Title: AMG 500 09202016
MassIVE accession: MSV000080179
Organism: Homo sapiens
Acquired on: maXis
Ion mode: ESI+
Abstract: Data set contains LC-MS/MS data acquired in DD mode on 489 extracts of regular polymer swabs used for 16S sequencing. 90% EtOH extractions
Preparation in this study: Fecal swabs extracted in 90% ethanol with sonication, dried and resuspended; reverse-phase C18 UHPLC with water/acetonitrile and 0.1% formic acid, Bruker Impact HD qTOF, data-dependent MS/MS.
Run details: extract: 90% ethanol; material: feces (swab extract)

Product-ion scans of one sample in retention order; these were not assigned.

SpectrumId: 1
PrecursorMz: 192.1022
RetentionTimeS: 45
mass_to_charge: [192.1034,182.9150,164.9537,146.0548,139.8703,138.1284,132.0838,101.0648]
rel: [100,7,13,4,10,5,11,9]

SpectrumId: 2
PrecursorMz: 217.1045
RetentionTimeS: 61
mass_to_charge: [217.1034,215.0868,199.0898,182.0419,180.9801,173.0720,172.0396,169.9410,156.0321,147.9877,144.9831]
rel: [100,5,5,11,6,9,7,7,6,7,13]

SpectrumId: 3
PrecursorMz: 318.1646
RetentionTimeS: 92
mass_to_charge: [318.1654,315.6642,302.9461,264.9119,246.9165,233.0728,229.9818,225.0994,210.9102,201.1662,185.9010,171.0381,151.0848,150.0645,147.9790,146.0226,143.9873,85.1038]
rel: [100,22,17,17,15,13,16,14,15,12,24,19,20,14,17,17,14,16]

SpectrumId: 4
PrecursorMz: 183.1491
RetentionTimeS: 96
mass_to_charge: [183.1465,179.9791,177.9822,159.9684,157.1386,156.1364,148.9743,141.9538,136.9527,131.9749,116.0000,115.9779,114.9733,113.9629,98.9727,97.9684,90.9486,74.9538]
rel: [51,6,25,81,24,100,6,19,10,49,6,15,8,34,6,43,7,8]

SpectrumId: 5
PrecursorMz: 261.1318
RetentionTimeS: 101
mass_to_charge: [261.1336,254.9281,254.1342,241.2269,241.1191,168.9235,108.0808]
rel: [100,12,9,4,17,8,6]

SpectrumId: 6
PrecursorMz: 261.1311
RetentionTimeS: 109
mass_to_charge: [261.1276,254.9634,237.9980,171.0553,111.0787]
rel: [100,6,10,8,11]

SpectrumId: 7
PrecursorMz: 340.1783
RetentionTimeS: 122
mass_to_charge: [340.1772,338.1724,336.7788,331.2173,321.1213,301.2129,273.8678,271.8565,244.0277,240.8809,230.1391,204.9705,192.9468,189.9725,173.0809,172.1211,133.0878,89.0606]
rel: [100,13,5,5,8,6,5,5,5,7,7,6,10,8,7,6,6,20]

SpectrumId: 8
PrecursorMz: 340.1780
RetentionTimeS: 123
mass_to_charge: [340.1802,338.2240,337.8901,337.1572,324.2885,295.1451,293.0734,263.1319,229.9548,200.9406,177.8669,177.1035,133.0858,131.0773,111.0729,109.0981,100.0753,89.0627]
rel: [100,11,8,7,12,6,8,7,7,8,6,7,7,7,6,7,6,18]

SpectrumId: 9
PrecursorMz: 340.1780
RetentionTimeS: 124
mass_to_charge: [340.1775,338.6743,338.2002,331.2274,322.0598,316.8801,244.0869,238.9543,236.8822,235.1539,212.0119,194.1140,190.0651,177.1112,144.0887,127.0527,114.9988,89.0607]
rel: [100,11,5,8,6,4,5,6,5,4,4,7,5,10,8,4,5,7]

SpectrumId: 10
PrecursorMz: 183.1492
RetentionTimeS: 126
mass_to_charge: [183.1460,177.9827,171.9691,163.9392,159.9687,159.0092,157.1423,156.1382,150.9913,141.9591,140.9536,136.9450,131.9733,115.9776,113.9645,100.9377,97.9677,77.0349]
rel: [64,21,9,10,100,11,12,86,11,12,7,9,25,15,27,8,42,10]

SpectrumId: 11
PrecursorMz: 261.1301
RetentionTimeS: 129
mass_to_charge: [261.1313,259.1131,237.8214,232.0387,224.1203,215.9686,213.0921,205.9334,180.9030,177.0483,168.9259]
rel: [100,16,15,5,15,10,20,8,10,15,15]

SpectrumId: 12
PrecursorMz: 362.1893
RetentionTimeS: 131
mass_to_charge: [362.1935,347.1903,340.2216,325.1229,317.0644,305.1498,289.0820,227.2085,225.0585,217.0978,188.1019,166.0893,155.0686,144.0748,133.0823,127.0804,116.0678,89.0610]
rel: [100,5,5,6,4,5,6,4,4,7,5,7,5,7,5,6,6,12]

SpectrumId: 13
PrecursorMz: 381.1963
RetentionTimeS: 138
mass_to_charge: [381.1934,323.0769,300.8829,251.0791,233.0726,212.0498,207.0540,183.0878,181.0389,177.1163,177.0413,174.0674,166.0864,163.0313,155.0992,133.0857,89.0611,80.0567]
rel: [100,15,15,26,13,19,26,21,14,36,21,13,16,19,20,48,77,15]

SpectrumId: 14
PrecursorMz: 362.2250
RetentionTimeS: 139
mass_to_charge: [340.2270,335.3395,314.9547,255.0411,244.1664,177.1148,176.9885,155.0995,146.0928,142.0910,133.0853,124.0821,120.0852,117.0966,102.0691,91.0657,89.0595,80.0533]
rel: [6,7,6,5,6,24,5,22,13,6,69,22,5,6,15,6,100,7]

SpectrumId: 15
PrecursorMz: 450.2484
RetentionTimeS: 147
mass_to_charge: [450.2460,447.7389,437.2355,221.1386,210.1158,199.1295,188.1018,177.1116,166.0925,155.1008,144.0750,134.0918,133.0853,124.0824,102.0689,89.0600,87.0421,80.0548]
rel: [100,13,7,9,8,7,8,16,7,7,11,5,82,19,15,75,12,17]

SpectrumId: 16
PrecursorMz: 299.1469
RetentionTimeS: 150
mass_to_charge: [299.1450,297.1673,280.1035,268.7149,267.1221,239.1426,235.9668,221.1537,209.0968,197.1400,195.1081,193.1091,179.1525,164.1072,156.0955,126.0661,94.0702,89.0220]
rel: [100,10,10,11,14,10,11,11,10,15,11,13,9,11,11,9,16,11]

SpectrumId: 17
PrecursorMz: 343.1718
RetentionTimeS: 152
mass_to_charge: [343.1729,341.2651,341.2227,341.1551,327.1514,324.0865,324.0558,323.1243,266.1407,252.0717,221.0883,203.1330,202.1028,185.0972,184.1279,180.0885,154.0875,109.0628]
rel: [100,3,2,16,3,6,3,3,3,3,2,3,3,3,2,4,2,4]

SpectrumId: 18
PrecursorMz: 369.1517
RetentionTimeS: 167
mass_to_charge: [369.1516,367.1809,367.1373,350.2440,332.2171,309.1331,307.1178,217.1183,213.1202,201.1147,195.0798,159.0615,121.0696,120.0799,116.0761,101.0589,95.0867,79.0554]
rel: [97,39,100,14,14,15,33,15,16,20,14,16,15,17,17,27,16,29]

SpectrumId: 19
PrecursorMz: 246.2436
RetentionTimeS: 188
mass_to_charge: [246.2406,228.2261,227.2214,227.1508,226.2216,184.2081,177.1041,144.9746,124.0859,98.9868,88.0795,86.0622,85.1026]
rel: [100,5,27,5,5,21,6,7,3,5,6,5,7]

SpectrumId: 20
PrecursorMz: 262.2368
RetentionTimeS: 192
mass_to_charge: [262.2405,245.2189,242.2208,241.0873,220.0219,218.2076,214.2153,201.2057,123.0412,98.9737,95.0838]
rel: [100,7,9,6,14,9,38,8,9,7,6]

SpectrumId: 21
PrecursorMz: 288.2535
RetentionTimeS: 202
mass_to_charge: [288.2496,286.2755,245.1450,227.1838,205.0758,200.1398,181.1015,167.1103,166.0982,157.0900,139.0084,125.0984,119.0626,109.0994,95.0873,88.0772,85.0669]
rel: [100,6,7,10,18,8,15,13,16,14,13,12,9,16,8,30,14]

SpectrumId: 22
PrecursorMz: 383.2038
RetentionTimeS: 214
mass_to_charge: [383.2043,381.3037,366.1848,364.1951,324.1826,323.2551,323.1771,310.3094,277.0020,245.1361,195.1140,185.1145,139.0672,137.0956,135.1141,107.0837,97.0933,79.0500]
rel: [100,5,3,4,8,4,14,5,4,6,4,12,6,3,5,6,6,5]

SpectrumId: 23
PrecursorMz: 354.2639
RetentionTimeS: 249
mass_to_charge: [354.2600,352.2194,336.2539,313.2588,312.2516,294.2424,243.1438,242.1394,224.1295,206.1146,201.1328,200.1266,196.1323,183.1010,182.1166,164.1074,154.1216,136.1126]
rel: [96,11,11,15,100,11,29,73,40,12,26,61,19,24,71,16,24,10]

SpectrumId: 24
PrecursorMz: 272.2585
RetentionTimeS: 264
mass_to_charge: [272.2612,270.3141,270.0512,255.2533,243.2588,230.2446,217.1982,213.2395,212.2400,174.9652,158.1924,156.1778,137.1313,117.0916,109.0994,95.0838]
rel: [66,100,5,5,7,48,9,19,14,5,10,7,5,4,4,6]

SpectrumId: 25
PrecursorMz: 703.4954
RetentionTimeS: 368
mass_to_charge: [703.4961,419.2211,416.3141,312.2960,311.2940,184.0732,125.0001]
rel: [100,1,1,2,1,18,1]

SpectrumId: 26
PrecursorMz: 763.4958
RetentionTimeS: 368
mass_to_charge: [763.4970,761.5027]
rel: [100,71]

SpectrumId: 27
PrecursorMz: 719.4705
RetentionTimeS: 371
mass_to_charge: [719.4717,717.4776,659.4702,311.2917]
rel: [100,67,4,4]

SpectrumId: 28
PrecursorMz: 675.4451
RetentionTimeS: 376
mass_to_charge: [675.4452,673.4500]
rel: [100,39]

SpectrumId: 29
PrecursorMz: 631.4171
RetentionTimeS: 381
mass_to_charge: [631.4189,629.4274,571.3717,420.3059,363.1619,320.1441,318.2742,244.1080,167.0912,165.0919,120.9474]
rel: [100,28,1,1,1,1,1,1,1,1,1]

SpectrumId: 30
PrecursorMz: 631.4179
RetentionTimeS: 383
mass_to_charge: [631.4218,629.4260,568.4196,456.2875,311.2964,160.1219,87.0458]
rel: [100,94,16,4,5,4,7]

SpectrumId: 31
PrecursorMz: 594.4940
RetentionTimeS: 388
mass_to_charge: [594.4943,591.3905,549.4360,312.2990,311.2955,133.0853,89.0585]
rel: [66,8,10,24,100,6,6]

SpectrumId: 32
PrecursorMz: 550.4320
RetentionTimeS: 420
mass_to_charge: [550.4274,312.2972,311.2945]
rel: [6,18,100]

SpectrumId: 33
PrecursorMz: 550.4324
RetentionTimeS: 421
mass_to_charge: [312.2988,311.2943]
rel: [23,100]

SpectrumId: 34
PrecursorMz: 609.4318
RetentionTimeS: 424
mass_to_charge: [609.4335,607.4171,606.4358,593.5298,547.4036,435.2916,369.3091,323.1616,322.1611,311.2943,283.2616,199.1317,177.1642,117.0898,115.0895,108.0890,83.0843,79.0552]
rel: [100,27,9,1,1,2,2,2,5,5,2,2,1,2,3,2,1,1]

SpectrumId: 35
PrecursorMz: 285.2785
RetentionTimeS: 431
mass_to_charge: [285.2764,283.2368,266.2630,191.1789,187.1674,173.1571,139.1199,117.0922,111.1187,111.0811,107.0855,102.0923,97.1031,95.0854,89.0576,85.1010,83.0856,82.0735]
rel: [100,8,8,8,15,8,10,14,12,8,19,10,8,14,9,16,19,11]

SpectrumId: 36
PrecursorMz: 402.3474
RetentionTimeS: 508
mass_to_charge: [402.3497,400.3639,206.1264,205.1165,191.1132,177.0884,163.0716,159.1139,149.0943,138.0670,137.0592,136.0531,136.0271,131.0800,123.0423,95.0862,95.0574,81.0716]
rel: [100,8,6,5,8,18,11,5,8,9,62,21,6,6,5,5,7,5]

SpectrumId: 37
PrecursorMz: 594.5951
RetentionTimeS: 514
mass_to_charge: [594.5938,577.5618,518.5001,353.3518,311.3001,296.2926,283.2849,282.2795,264.2668,123.1121,95.0849,83.0874]
rel: [100,4,4,7,19,9,18,82,9,4,7,4]

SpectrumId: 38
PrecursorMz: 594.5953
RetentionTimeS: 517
mass_to_charge: [594.5941,577.5767,354.3518,312.2976,311.2938,296.2926,283.2809,282.2793,265.2485]
rel: [100,4,5,6,26,7,21,93,8]

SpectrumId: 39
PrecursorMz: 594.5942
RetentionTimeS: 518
mass_to_charge: [594.5931,579.6063,578.5711,370.3813,353.3581,327.3393,311.2937,310.3096,308.3377,296.2982,283.2820,282.2785,269.2474,265.2520]
rel: [100,5,4,7,5,4,11,3,3,12,15,84,4,7]

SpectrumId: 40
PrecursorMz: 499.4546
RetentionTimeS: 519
mass_to_charge: [497.4501,496.5054,432.3822,431.3832,430.3803,430.1211,267.1757,256.2206,165.0903,164.0840,137.0946,135.0776,118.0741,98.9848,87.0441]
rel: [5,5,6,28,63,4,4,4,100,18,14,6,4,35,7]

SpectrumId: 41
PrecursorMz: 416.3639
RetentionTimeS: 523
mass_to_charge: [416.3647,414.3811,205.1221,191.1058,177.0913,152.0801,151.0751,150.0658,123.0808,122.0745]
rel: [100,4,6,13,9,10,67,10,6,5]

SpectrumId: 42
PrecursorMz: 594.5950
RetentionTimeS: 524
mass_to_charge: [594.5936,353.3559,311.2957,296.2944,283.2811,282.2787,129.1380]
rel: [100,6,4,10,18,73,3]

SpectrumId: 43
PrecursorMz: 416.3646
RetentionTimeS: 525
mass_to_charge: [416.3646,205.1221,191.1064,177.0909,152.0791,151.0752,150.0669,123.0805,122.0718]
rel: [100,7,13,10,6,73,10,4,4]

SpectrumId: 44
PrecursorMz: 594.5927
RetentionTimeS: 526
mass_to_charge: [594.5930,577.5787,370.3756,353.3486,311.2942,310.3082,296.2982,283.2856,282.2802,109.1013]
rel: [100,3,4,7,8,5,4,15,70,4]

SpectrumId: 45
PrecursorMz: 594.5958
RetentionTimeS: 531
mass_to_charge: [594.5953,579.5948,578.5883,577.5822,340.3607,322.3430,311.2955,297.2971,296.2928,283.2828,282.2786,256.2657,83.0844]
rel: [100,8,22,4,13,6,3,5,13,20,77,11,3]

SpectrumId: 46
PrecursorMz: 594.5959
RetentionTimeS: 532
mass_to_charge: [594.5963,579.5894,578.5861,370.3776,353.3542,340.3576,322.3509,311.2910,296.2939,284.2947,283.2812,282.2791,281.3005,256.2612,95.0866,83.0859,81.0712]
rel: [100,15,32,4,5,7,6,10,15,6,16,91,5,6,6,4,5]

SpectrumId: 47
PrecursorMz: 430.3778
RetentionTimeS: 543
mass_to_charge: [430.3760,428.3859,233.1559,219.1409,205.1213,191.1096,188.1217,166.0951,165.0896,165.0623,164.0817,163.1086,137.0952,136.0904,121.0644,119.0874,98.9882,81.0700]
rel: [100,7,11,14,8,4,6,9,92,6,36,13,10,7,6,6,6,7]

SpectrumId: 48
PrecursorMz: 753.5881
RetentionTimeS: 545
mass_to_charge: [753.5864,751.6365,750.8393,750.6303,749.6270,525.3707,497.3470,471.4236,469.5045,311.3026,284.2704,283.2683,257.2258,255.2325,107.0552,86.1055]
rel: [100,4,1,10,10,1,1,1,1,1,1,1,1,1,1,1]

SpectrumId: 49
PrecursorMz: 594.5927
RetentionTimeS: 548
mass_to_charge: [594.5916,574.5871,354.3534,353.3518,311.2924,310.3105,296.2946,283.2820,282.2795,266.2794,265.2733,264.2708]
rel: [100,4,5,9,5,5,11,27,87,4,4,16]

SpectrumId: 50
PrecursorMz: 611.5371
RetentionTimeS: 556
mass_to_charge: [611.5342,609.5029,401.3339,383.3185,369.3138,366.3166,365.3155,351.2983,237.2179,232.1714,173.0876,157.0994,135.1132,116.0890,116.0683,115.0835,87.0914,81.0691]
rel: [100,9,7,11,12,6,24,7,5,5,6,5,5,6,16,10,8,4]

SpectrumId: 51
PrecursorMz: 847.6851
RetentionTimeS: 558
mass_to_charge: [311.2942,284.2665,283.2626,255.2311]
rel: [13,17,100,14]

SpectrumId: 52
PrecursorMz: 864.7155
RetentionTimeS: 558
mass_to_charge: [864.7147,311.2932,284.2668,283.2628,255.2324]
rel: [36,16,18,100,10]

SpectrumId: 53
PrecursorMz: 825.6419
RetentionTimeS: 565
mass_to_charge: [825.6412,822.6986,821.6848,284.2685,283.2631,255.2287]
rel: [100,1,1,2,4,1]

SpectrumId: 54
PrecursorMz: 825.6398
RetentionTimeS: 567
mass_to_charge: [825.6409,822.7025,821.6949,312.2927,311.2892,284.2650,283.2614]
rel: [100,1,2,1,1,2,3]

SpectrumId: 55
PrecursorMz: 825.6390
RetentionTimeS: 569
mass_to_charge: [825.6407,822.7044,821.6862,311.2940,284.2661,283.2617,256.2327,255.2374]
rel: [100,1,2,1,1,2,1,1]

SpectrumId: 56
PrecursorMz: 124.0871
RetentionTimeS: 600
mass_to_charge: [124.0885,83.0620]
rel: [100,4]

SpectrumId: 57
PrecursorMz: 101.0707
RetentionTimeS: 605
mass_to_charge: [101.0701,100.1118]
rel: [100,14]

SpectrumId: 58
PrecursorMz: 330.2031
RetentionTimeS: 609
mass_to_charge: [326.9185,272.8568,230.1376,208.1216,207.1233,207.0801,205.1305,190.0983,166.0998,165.1115,163.1467,149.0155,148.0884,133.1050,124.0868,121.9670,107.0589,84.0461]
rel: [7,8,7,16,100,9,8,16,11,35,8,7,10,7,25,9,14,7]

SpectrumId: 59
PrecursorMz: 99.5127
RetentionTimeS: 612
mass_to_charge: [98.0075,97.0099,96.0086,92.9545,89.0025,88.0032,86.9984,74.9363]
rel: [11,100,11,16,12,19,12,19]

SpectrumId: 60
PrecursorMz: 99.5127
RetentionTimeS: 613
mass_to_charge: [97.0330,97.0097,96.0078,88.0036,87.0047]
rel: [5,100,13,23,8]
